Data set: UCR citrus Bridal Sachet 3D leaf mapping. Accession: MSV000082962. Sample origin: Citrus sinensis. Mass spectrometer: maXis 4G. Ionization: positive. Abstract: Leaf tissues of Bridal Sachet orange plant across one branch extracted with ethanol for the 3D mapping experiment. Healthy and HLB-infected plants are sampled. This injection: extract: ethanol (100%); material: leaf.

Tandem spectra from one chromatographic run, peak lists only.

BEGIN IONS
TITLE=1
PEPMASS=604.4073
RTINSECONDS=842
604.415 100
599.867 10
577.865 10
538.342 16
537.344 75
447.245 18
277.214 33
266.839 15
259.209 12
233.194 17
209.113 12
146.027 11
133.085 21
89.059 25
END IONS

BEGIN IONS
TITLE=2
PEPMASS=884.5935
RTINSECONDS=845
884.594 100
868.580 6
867.577 7
801.489 6
757.469 6
714.454 9
713.439 26
581.365 7
311.290 8
277.215 10
234.194 5
233.188 20
147.080 6
89.060 8
END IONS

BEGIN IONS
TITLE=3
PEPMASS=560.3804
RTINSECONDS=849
560.388 100
552.864 26
500.287 13
496.796 13
493.312 29
403.230 16
366.266 17
289.684 14
277.222 35
226.955 14
210.112 19
209.041 13
133.086 36
89.059 43
END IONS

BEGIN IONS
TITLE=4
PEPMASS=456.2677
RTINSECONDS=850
456.267 100
451.226 7
407.196 6
315.176 7
304.701 6
304.193 11
303.183 6
254.139 7
244.170 6
233.189 10
221.142 8
177.113 11
173.084 7
144.078 7
END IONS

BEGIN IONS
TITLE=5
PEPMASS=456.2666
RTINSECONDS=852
456.268 100
452.224 5
390.218 5
389.715 14
389.225 6
326.708 5
276.113 5
254.147 5
248.131 4
233.186 7
232.126 6
210.111 5
127.035 5
90.979 4
END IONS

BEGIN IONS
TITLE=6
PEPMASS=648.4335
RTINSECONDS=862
648.432 100
603.391 11
582.371 26
581.364 90
562.744 9
437.242 10
362.234 10
233.183 13
226.960 10
216.928 10
177.129 9
95.049 13
89.064 10
87.043 13
END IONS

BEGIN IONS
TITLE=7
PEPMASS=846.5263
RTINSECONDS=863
846.529 100
843.582 5
843.536 5
842.669 5
842.577 8
714.449 4
713.451 11
595.329 3
507.284 4
445.121 2
371.102 4
331.172 4
311.296 4
199.092 3
END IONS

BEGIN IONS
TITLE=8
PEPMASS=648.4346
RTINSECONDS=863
648.427 100
645.180 10
634.447 7
583.371 14
582.362 31
581.368 29
367.758 9
277.075 9
233.188 23
206.895 8
199.097 8
165.089 13
148.010 7
89.059 18
END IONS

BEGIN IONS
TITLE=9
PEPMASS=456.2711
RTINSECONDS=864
456.267 100
454.300 8
445.765 7
445.275 9
407.215 11
389.216 15
363.167 8
282.176 7
233.196 12
232.128 7
188.102 11
166.086 6
165.090 8
158.966 10
END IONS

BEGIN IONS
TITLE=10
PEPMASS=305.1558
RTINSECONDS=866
305.157 100
303.143 16
214.248 3
213.239 2
91.064 4
END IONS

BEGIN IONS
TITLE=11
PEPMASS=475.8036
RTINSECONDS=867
467.795 24
467.279 29
464.821 38
459.283 100
411.724 24
411.211 22
408.752 33
407.192 27
177.117 26
165.088 27
144.078 28
133.088 25
121.064 21
89.057 32
END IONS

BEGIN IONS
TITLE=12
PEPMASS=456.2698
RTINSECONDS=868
456.268 100
445.783 6
389.718 5
389.236 5
389.104 3
304.692 5
304.186 3
292.153 3
280.960 3
254.145 4
233.191 4
210.106 5
177.112 4
113.131 8
END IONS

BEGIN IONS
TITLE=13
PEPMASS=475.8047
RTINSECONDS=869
467.806 51
467.292 65
459.274 100
411.234 48
408.750 64
233.196 41
210.117 45
209.119 41
188.101 42
177.110 68
165.088 52
133.088 67
121.064 51
89.060 80
END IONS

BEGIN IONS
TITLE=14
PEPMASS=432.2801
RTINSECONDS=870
432.279 24
415.252 67
406.205 14
362.929 15
298.968 10
298.210 10
283.179 15
226.949 100
211.113 10
195.968 10
147.103 13
133.082 10
121.065 12
90.965 12
END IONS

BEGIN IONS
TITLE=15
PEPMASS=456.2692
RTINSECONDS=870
456.270 100
445.278 7
437.729 5
389.713 10
389.213 14
277.216 5
261.140 4
254.142 6
232.110 4
210.114 9
181.006 4
147.094 4
133.084 6
113.129 5
END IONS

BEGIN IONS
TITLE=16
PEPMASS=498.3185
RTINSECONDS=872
496.327 22
495.318 100
495.244 6
489.309 9
486.823 6
362.929 9
277.213 6
233.190 5
226.950 29
177.113 8
165.092 6
158.964 6
133.083 14
121.064 7
END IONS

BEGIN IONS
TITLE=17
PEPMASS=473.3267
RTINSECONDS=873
471.330 81
467.289 40
465.307 43
459.275 88
411.228 59
408.744 42
359.204 50
315.185 51
289.680 44
243.149 40
177.110 86
133.084 85
121.064 100
89.060 56
END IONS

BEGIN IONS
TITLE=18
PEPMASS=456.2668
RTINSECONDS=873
456.269 100
454.217 6
445.779 7
445.278 13
389.215 7
348.215 7
321.848 7
317.201 7
282.182 6
233.189 9
232.114 6
188.100 6
133.085 10
89.059 15
END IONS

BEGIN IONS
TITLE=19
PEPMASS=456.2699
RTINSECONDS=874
456.268 100
454.229 8
453.782 12
453.212 6
449.762 6
418.685 7
393.203 7
304.202 7
254.148 7
233.194 8
215.098 7
210.113 10
188.102 18
133.081 10
END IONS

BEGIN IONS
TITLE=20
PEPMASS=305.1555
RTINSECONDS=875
305.155 100
303.149 4
303.131 4
249.131 3
224.212 4
213.242 2
212.238 10
212.193 3
91.057 13
END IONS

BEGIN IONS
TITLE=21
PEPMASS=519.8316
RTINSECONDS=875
517.353 85
516.785 78
511.824 41
511.312 31
509.337 100
508.846 40
503.306 71
232.130 42
226.947 41
221.138 85
166.092 31
147.076 49
133.078 46
89.060 51
END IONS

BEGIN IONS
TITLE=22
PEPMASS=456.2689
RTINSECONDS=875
456.266 100
454.222 6
449.280 9
446.278 7
445.276 8
437.242 9
389.722 9
287.143 6
277.195 7
210.112 13
188.101 5
166.087 10
133.088 7
113.131 6
END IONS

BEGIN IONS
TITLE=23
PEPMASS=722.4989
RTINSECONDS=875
722.505 11
720.427 4
686.439 36
685.434 100
594.374 4
446.888 4
378.823 5
362.926 4
242.920 6
233.191 9
226.948 11
99.086 4
END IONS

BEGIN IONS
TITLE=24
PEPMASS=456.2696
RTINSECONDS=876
456.270 100
454.315 10
453.225 11
451.247 10
445.778 14
445.280 12
435.223 10
389.212 35
375.205 8
254.142 15
232.127 21
214.135 8
177.108 12
133.087 10
END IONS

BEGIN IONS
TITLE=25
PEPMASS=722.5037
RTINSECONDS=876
720.412 7
719.386 7
686.439 33
685.430 100
524.814 6
379.919 7
367.212 7
323.169 8
235.959 9
232.886 6
226.946 15
219.899 8
184.897 7
117.090 8
END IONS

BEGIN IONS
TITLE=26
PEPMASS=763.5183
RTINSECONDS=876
760.483 48
759.477 78
749.461 10
624.841 13
552.332 12
420.896 14
309.182 12
292.907 10
226.947 41
218.915 11
216.924 10
158.967 26
102.073 24
101.071 100
END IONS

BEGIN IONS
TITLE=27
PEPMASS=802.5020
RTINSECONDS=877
802.499 100
799.557 11
799.462 6
798.544 25
781.530 6
745.428 4
669.441 4
278.216 7
233.187 3
185.077 4
166.093 5
158.960 5
133.086 5
121.065 3
END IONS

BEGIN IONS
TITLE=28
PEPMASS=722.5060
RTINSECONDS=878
720.436 24
711.062 13
707.960 15
686.428 45
685.442 100
657.389 12
604.855 12
456.258 14
289.905 12
284.906 11
280.173 11
242.924 14
226.948 23
184.887 25
END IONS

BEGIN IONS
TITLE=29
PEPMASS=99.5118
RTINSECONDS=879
98.007 15
97.009 100
93.998 7
91.940 6
88.004 20
74.938 5
END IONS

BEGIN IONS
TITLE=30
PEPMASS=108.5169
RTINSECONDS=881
106.065 25
106.014 23
98.012 100
97.945 20
97.012 30
96.012 24
93.952 14
93.019 22
89.007 48
87.003 61
84.006 23
END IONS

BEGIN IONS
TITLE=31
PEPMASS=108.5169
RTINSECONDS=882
106.016 17
105.009 16
100.940 12
99.947 17
98.992 13
98.941 8
98.015 20
97.011 35
96.008 74
94.027 14
89.086 25
87.003 100
END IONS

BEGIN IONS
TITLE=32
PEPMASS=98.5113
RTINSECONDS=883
97.009 43
96.009 100
95.011 9
88.004 13
87.073 5
87.004 100
86.958 4
78.999 4
77.997 6
END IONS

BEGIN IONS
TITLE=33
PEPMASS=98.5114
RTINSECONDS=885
97.010 14
96.009 82
90.948 4
90.001 4
88.004 6
87.004 100
77.999 7
END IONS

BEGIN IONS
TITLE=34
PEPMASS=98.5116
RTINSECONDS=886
97.010 6
96.009 87
90.947 8
88.006 9
87.004 100
77.996 6
END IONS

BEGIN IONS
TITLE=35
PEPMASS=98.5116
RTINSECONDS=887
97.008 26
96.009 97
87.004 100
77.999 4
END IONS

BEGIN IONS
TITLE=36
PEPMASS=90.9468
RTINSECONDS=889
90.949 52
89.001 26
88.026 49
88.005 68
87.004 100
85.024 49
79.018 27
77.990 34
END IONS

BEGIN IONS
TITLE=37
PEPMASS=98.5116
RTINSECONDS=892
96.009 61
87.004 100
END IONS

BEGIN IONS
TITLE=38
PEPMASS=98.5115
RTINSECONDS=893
97.009 7
96.009 72
87.004 100
77.999 4
END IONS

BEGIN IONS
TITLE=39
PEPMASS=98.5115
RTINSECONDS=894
96.009 100
87.004 90
78.001 5
END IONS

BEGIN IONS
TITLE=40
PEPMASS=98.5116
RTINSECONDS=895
96.009 100
87.004 90
86.004 7
77.999 6
END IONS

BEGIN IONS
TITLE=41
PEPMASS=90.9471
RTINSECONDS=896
90.946 8
88.064 4
88.021 21
87.004 100
79.018 8
78.999 13
END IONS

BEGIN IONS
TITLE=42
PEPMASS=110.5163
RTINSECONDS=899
105.015 6
100.948 7
99.947 34
99.014 6
98.008 7
97.013 7
96.036 6
96.011 67
90.946 26
89.940 5
88.007 5
87.003 100
78.002 7
END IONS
